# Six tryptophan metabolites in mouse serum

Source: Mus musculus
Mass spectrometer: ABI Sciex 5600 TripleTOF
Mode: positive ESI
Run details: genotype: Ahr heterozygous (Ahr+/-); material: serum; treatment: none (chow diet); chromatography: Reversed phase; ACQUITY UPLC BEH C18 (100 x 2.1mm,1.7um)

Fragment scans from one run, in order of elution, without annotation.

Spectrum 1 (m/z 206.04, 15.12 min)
strong (>30%): 160.1021

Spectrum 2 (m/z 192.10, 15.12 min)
strong (>30%): 55.9364

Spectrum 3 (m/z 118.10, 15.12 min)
strong (>30%): 58.0654 59.0728
medium (5-30%): 56.0515 59.9295 61.9256 76.9335
weak (<5%): 57.9355 72.9333 98.9594

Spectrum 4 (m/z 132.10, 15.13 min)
strong (>30%): 62.9287 103.9558
medium (5-30%): 61.9246 63.9294 77.0330

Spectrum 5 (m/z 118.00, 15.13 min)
strong (>30%): 58.0657
medium (5-30%): 59.0726 59.9303 61.9283 72.9354 76.9325
weak (<5%): 57.9344

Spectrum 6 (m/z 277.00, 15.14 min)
strong (>30%): 81.0727 137.0609 193.1190 235.1490 235.1656 256.0207 259.1743

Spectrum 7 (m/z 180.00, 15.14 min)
strong (>30%): 73.0266 108.0803

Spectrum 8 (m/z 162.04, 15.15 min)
strong (>30%): 73.0281 116.0715
medium (5-30%): 57.9334 70.0629 147.0831

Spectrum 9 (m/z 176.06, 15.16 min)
strong (>30%): 134.9345 146.0970 161.1070
medium (5-30%): 93.9055

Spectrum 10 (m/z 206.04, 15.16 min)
strong (>30%): 124.0802
medium (5-30%): 92.0551

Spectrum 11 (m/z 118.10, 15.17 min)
strong (>30%): 58.0650
medium (5-30%): 57.9350 59.0723 59.9301 61.9266 72.9467 76.9333
weak (<5%): 76.9428 89.9411

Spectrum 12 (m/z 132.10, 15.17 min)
strong (>30%): 62.9283
medium (5-30%): 61.9245 72.9250 72.9376 86.0930 90.9042 103.9553

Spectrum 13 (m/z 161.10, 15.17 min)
strong (>30%): 133.0603 146.0834 161.1017
medium (5-30%): 91.0577 105.0693 118.0338 128.0566

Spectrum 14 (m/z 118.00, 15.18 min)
strong (>30%): 58.0651
medium (5-30%): 59.0732 59.9294 61.9280 72.9343 76.9317

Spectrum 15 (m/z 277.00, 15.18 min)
strong (>30%): 79.0515 217.1825 217.8737 235.1486

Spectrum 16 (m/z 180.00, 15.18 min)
strong (>30%): 91.0553

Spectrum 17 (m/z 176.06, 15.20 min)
strong (>30%): 134.9262
medium (5-30%): 92.9112 160.1116

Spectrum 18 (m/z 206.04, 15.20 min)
strong (>30%): 73.0258 73.0309 79.0560

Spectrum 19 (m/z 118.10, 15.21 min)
strong (>30%): 58.0649 59.0721
medium (5-30%): 59.9309 61.9266 76.9330

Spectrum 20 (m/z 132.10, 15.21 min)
strong (>30%): 62.9282
medium (5-30%): 86.1036 90.9002 90.9320 103.9579
weak (<5%): 61.9266

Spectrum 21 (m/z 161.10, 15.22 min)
strong (>30%): 90.0444 91.0526 115.0541 117.0690 133.0635 133.0711 146.0852

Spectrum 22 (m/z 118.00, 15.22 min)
strong (>30%): 58.0650 59.0732
medium (5-30%): 59.9303 61.9258 71.9281 76.9341

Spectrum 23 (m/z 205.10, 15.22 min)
strong (>30%): 95.0862 107.0843 123.0792 135.1110
medium (5-30%): 67.0528 91.0515 93.0688 105.0668 149.1387 187.1493

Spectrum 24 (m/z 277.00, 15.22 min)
strong (>30%): 81.0690 91.0531 95.0860 131.0871 235.1638 259.2420
medium (5-30%): 71.0848 123.1142 159.1103

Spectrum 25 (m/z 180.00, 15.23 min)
strong (>30%): 108.0807 122.1009 124.1071

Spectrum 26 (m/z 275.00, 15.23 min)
strong (>30%): 129.0667 159.1192 215.8686 257.1723 257.1904 257.2696
medium (5-30%): 55.0526 105.0705 229.2049 233.0181

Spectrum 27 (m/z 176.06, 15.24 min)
strong (>30%): 93.9002 134.9310 145.0854
medium (5-30%): 160.1196

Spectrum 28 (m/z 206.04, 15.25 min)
strong (>30%): 121.0992 124.0809
medium (5-30%): 73.0272 122.1095 123.0785

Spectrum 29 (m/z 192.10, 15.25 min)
strong (>30%): 79.0579 91.0537 121.1020

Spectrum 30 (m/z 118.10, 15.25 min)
strong (>30%): 58.0644 59.0739
medium (5-30%): 55.0545 59.9271 61.9268 76.9349
weak (<5%): 55.9346 72.0808

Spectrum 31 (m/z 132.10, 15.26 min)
strong (>30%): 62.9285 103.9547
medium (5-30%): 61.9271 63.9280 86.0990 90.9003

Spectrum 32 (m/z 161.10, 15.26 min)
strong (>30%): 128.0585 161.0998
medium (5-30%): 77.0377 91.0524 104.9554 119.0860 133.0641

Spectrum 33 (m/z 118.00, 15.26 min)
strong (>30%): 58.0651
medium (5-30%): 59.0733 59.9287 61.9276 76.9312 98.9613
weak (<5%): 56.0534

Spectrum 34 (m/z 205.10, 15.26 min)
strong (>30%): 93.0690 123.0790
medium (5-30%): 79.0547 91.0531 95.0802 121.1073 131.0709 135.1177
weak (<5%): 149.0232 149.1335

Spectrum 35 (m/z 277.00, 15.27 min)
strong (>30%): 57.0672 79.0529 105.0697 109.0945 165.0502 235.1648
medium (5-30%): 79.0491 91.0484

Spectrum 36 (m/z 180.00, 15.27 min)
strong (>30%): 138.9235

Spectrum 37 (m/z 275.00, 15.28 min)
strong (>30%): 145.1110 257.1847
medium (5-30%): 95.0871

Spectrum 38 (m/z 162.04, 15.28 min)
strong (>30%): 73.0271 73.0362 116.0666 146.0990
medium (5-30%): 57.9335 70.0637 88.0799 98.9588 99.9668 134.0658

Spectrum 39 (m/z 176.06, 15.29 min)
strong (>30%): 92.9013 120.0805 134.9334 160.1147

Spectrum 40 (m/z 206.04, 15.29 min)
strong (>30%): 70.0635 124.0827

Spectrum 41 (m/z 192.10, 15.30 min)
strong (>30%): 77.0396

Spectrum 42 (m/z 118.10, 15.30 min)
strong (>30%): 58.0651 59.0741
medium (5-30%): 59.9284 61.9281
weak (<5%): 56.0489 76.9310

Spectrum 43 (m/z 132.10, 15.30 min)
strong (>30%): 62.9292
medium (5-30%): 61.9283 86.0987 90.9073 103.9602
weak (<5%): 63.9289 103.9523

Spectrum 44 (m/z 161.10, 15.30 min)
strong (>30%): 131.0508 133.0641 145.0748 146.0809 161.0993
medium (5-30%): 51.0201 127.0520

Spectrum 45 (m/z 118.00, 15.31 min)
strong (>30%): 58.0646 59.0732
medium (5-30%): 59.9312 61.9290 72.9369 76.9325
weak (<5%): 58.9467

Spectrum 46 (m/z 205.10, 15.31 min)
strong (>30%): 79.0532 93.0715 123.0788 135.1196 149.1348
medium (5-30%): 67.0557 121.1004 149.0210 149.0340 187.1391

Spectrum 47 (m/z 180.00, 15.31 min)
strong (>30%): 108.0851

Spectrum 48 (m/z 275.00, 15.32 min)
strong (>30%): 133.1061 165.0905 171.1028
medium (5-30%): 109.8747

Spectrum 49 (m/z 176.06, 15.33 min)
strong (>30%): 92.9009 93.9028 134.9292

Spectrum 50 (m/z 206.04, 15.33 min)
strong (>30%): 73.0293

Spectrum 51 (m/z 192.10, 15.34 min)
strong (>30%): 192.1772

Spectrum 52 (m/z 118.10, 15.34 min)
strong (>30%): 58.0651 59.0746
medium (5-30%): 59.9295 61.9272 76.9333

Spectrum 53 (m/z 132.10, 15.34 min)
strong (>30%): 62.9285 103.9559
medium (5-30%): 61.9271 90.9023 132.0982

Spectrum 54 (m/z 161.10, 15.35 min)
strong (>30%): 51.0258 91.0548 133.0686 146.0850 161.0987

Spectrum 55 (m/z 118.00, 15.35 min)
strong (>30%): 58.0649 59.0725
medium (5-30%): 57.9320 59.9294 61.9243 61.9282 72.9395 76.9314 99.9586
weak (<5%): 89.9412

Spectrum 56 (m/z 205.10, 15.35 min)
strong (>30%): 122.9734 123.0795 135.1160
medium (5-30%): 55.0564 67.0560 91.0598 95.0820 105.0682 121.1015 187.1154

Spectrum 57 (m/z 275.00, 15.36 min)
strong (>30%): 163.0776 193.1166 215.8652

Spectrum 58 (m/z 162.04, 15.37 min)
strong (>30%): 73.0283 116.0698
medium (5-30%): 57.9326 58.9431 70.0611 70.0677 72.0424 118.0624

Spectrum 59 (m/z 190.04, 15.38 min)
strong (>30%): 131.8932

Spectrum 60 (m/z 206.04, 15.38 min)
strong (>30%): 123.0808 124.0843

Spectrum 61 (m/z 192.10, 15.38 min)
strong (>30%): 105.0661

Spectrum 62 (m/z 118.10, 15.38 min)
strong (>30%): 58.0655 76.9325
medium (5-30%): 59.0735 59.9294 61.9284 72.9392 89.9359

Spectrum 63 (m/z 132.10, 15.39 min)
strong (>30%): 62.9288 103.9541
medium (5-30%): 63.9275 86.0977 90.9030
weak (<5%): 102.9550

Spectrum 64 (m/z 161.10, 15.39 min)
strong (>30%): 91.0531 133.0598 146.0837
medium (5-30%): 73.9284 119.0822 133.0996 145.0634 145.0741 146.0708

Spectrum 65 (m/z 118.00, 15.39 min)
strong (>30%): 58.0648
medium (5-30%): 59.0730 59.9298 61.9289 71.9281 76.9327
weak (<5%): 72.9366

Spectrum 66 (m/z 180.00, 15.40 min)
strong (>30%): 73.0294 138.9643

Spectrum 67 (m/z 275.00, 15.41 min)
strong (>30%): 67.0555 127.8875 215.1892 215.8689 257.1713

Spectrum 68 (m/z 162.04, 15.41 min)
strong (>30%): 73.0275 116.0672
medium (5-30%): 58.9443 70.0646 72.0433 99.9743 115.9676 116.0747 146.0936 146.1042

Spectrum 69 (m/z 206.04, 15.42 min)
strong (>30%): 123.0771 124.9690

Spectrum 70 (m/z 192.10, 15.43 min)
strong (>30%): 136.1163

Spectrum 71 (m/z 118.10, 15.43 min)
strong (>30%): 58.0645
medium (5-30%): 59.0736 59.9295 61.9267 72.9363 76.9319

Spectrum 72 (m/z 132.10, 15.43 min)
strong (>30%): 62.9283
medium (5-30%): 61.9264 90.9045 103.9559 103.9625

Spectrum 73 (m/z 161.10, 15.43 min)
strong (>30%): 133.0590 146.0829 161.0974
medium (5-30%): 57.9345 74.9373 105.0703 119.0931 128.0554

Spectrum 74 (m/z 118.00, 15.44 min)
strong (>30%): 58.0647 59.0732 76.9335
medium (5-30%): 59.9282 61.9267 71.9288 72.9332
weak (<5%): 57.9322

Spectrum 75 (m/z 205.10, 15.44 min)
strong (>30%): 123.0784 135.1202 149.0274
medium (5-30%): 79.0551 91.0533 105.0742
weak (<5%): 67.0557

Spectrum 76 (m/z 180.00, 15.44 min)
strong (>30%): 108.0812

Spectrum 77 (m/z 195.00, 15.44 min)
strong (>30%): 77.0378 95.0483 121.0275 167.0691
medium (5-30%): 51.0224 93.0356 123.0814 139.0444 149.0588 163.0806

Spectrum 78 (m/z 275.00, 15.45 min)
strong (>30%): 79.0555 145.1010 171.8747 257.1703 257.1873

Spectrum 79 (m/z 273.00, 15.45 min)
strong (>30%): 71.0885

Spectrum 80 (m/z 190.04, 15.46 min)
strong (>30%): 131.8942

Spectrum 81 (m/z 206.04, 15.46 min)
strong (>30%): 124.0837

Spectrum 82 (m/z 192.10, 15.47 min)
strong (>30%): 55.0520

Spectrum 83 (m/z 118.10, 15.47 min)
strong (>30%): 58.0643 59.0724
medium (5-30%): 59.9301 61.9300 72.9367 76.9315
weak (<5%): 55.9347

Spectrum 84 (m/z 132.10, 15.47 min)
strong (>30%): 62.9290
medium (5-30%): 61.9258 87.9506 90.8994 103.9572
weak (<5%): 72.9361

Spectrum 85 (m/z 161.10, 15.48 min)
strong (>30%): 91.0548 118.0426 128.0634 133.0807
medium (5-30%): 119.0808 133.0656

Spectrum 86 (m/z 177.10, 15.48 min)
strong (>30%): 65.0336 91.0553 94.8983 149.0225
medium (5-30%): 59.0495 59.9314 77.0364 79.0505 135.9242 149.0166

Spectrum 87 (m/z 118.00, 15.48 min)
strong (>30%): 58.0644
medium (5-30%): 59.0725 59.9270 59.9313 61.9268 72.9357 76.9292 76.9361 99.9685
weak (<5%): 71.9270

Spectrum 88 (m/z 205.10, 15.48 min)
strong (>30%): 123.0834
medium (5-30%): 65.0407 67.0557 91.0540

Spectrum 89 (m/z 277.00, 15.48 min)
strong (>30%): 119.0853 121.0964 147.1212 175.1546 241.1940 259.2027
medium (5-30%): 91.0520 123.0795 137.0666

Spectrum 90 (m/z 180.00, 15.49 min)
strong (>30%): 108.0827 151.0594

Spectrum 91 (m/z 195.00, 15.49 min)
strong (>30%): 77.0384 95.0484 121.0297 167.0674
medium (5-30%): 65.0418 93.0326 109.0980 121.0603 149.0588 163.0726

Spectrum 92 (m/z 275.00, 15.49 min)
strong (>30%): 123.0814 140.0674

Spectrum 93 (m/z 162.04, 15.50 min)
strong (>30%): 73.0275 116.0712
medium (5-30%): 70.0647 72.0434 132.0753 132.0826
weak (<5%): 133.0626 146.0952

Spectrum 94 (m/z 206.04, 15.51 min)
strong (>30%): 73.0256 160.0953

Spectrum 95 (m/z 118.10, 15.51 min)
strong (>30%): 58.0651 59.0726
medium (5-30%): 57.9346 59.9304 72.9388 76.9309
weak (<5%): 61.9356 71.9242 71.9326

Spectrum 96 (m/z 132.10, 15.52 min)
strong (>30%): 62.9290
medium (5-30%): 90.9026 103.9580
weak (<5%): 103.9494

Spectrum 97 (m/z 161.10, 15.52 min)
strong (>30%): 133.0637 146.0843
medium (5-30%): 57.9405 77.0418 84.9650 133.0724

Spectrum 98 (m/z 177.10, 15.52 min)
strong (>30%): 94.8998 135.9253 149.0244
medium (5-30%): 91.0512 95.0848 115.0554 121.0275
weak (<5%): 59.9300

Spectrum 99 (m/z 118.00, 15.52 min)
strong (>30%): 58.0668 59.0725 59.9299
medium (5-30%): 55.9312 61.9247 72.9374 76.9324 76.9424
weak (<5%): 71.9303 72.0859

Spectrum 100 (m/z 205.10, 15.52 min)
strong (>30%): 79.0583 93.0716 123.0812
medium (5-30%): 65.0392 69.0696 121.1068 146.0568 149.0221 149.0333

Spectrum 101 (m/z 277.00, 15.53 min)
strong (>30%): 55.0582 67.0531 93.0688 161.0985 193.1259 256.0274 259.2485
medium (5-30%): 105.0716 107.0925 183.0365

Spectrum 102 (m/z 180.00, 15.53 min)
strong (>30%): 53.9481 157.1044

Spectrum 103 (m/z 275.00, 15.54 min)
strong (>30%): 81.0728 97.1036
medium (5-30%): 57.0686 117.0764 215.8592

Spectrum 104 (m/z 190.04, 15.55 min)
strong (>30%): 148.9017

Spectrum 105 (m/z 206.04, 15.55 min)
strong (>30%): 73.0276 120.9672 123.0816

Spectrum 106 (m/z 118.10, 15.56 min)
strong (>30%): 58.0642
medium (5-30%): 59.0721 59.9290 61.9284 72.9368 76.9305
weak (<5%): 57.9326

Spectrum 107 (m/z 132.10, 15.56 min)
strong (>30%): 62.9282 103.9565
medium (5-30%): 61.9272 63.9286 72.9361 73.0300 90.9002 102.9507

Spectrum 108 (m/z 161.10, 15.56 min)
strong (>30%): 161.0999
medium (5-30%): 91.0544 133.0995
weak (<5%): 57.9326 105.0690 146.0724

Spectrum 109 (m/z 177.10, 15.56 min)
strong (>30%): 94.9008 135.9256 149.0234
medium (5-30%): 59.9301 65.0382 79.0585 91.0554 107.0832 119.0505 121.1101

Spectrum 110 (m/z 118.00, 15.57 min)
strong (>30%): 58.0644 59.0726
medium (5-30%): 55.9340 57.9342 59.9291 71.9256 72.9364 76.9336

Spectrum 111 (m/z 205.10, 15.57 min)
strong (>30%): 79.0491 81.0692 123.0814 149.0283
medium (5-30%): 57.0688 123.0925

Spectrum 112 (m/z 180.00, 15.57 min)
strong (>30%): 77.0365 134.0375

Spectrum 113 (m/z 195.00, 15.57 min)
strong (>30%): 77.0376 95.0484 121.0282 149.0572 163.0738 167.0692
medium (5-30%): 93.0343 137.0647 149.0740 177.0966

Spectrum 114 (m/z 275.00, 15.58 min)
strong (>30%): 125.0934 127.8906 243.1353 257.1711 257.1942

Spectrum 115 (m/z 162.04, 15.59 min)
strong (>30%): 73.0284 116.0691
medium (5-30%): 70.0685 88.0742 98.9630 99.9717 144.0629
weak (<5%): 57.9364 146.0946

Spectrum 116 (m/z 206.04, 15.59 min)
strong (>30%): 73.0282 91.0558 123.0800

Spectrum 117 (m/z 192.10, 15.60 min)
strong (>30%): 59.9312 150.9750

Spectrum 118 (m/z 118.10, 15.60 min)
strong (>30%): 58.0637 59.0737
medium (5-30%): 59.9291 61.9276 72.9364 76.9311 98.9590
weak (<5%): 55.9351 71.9316
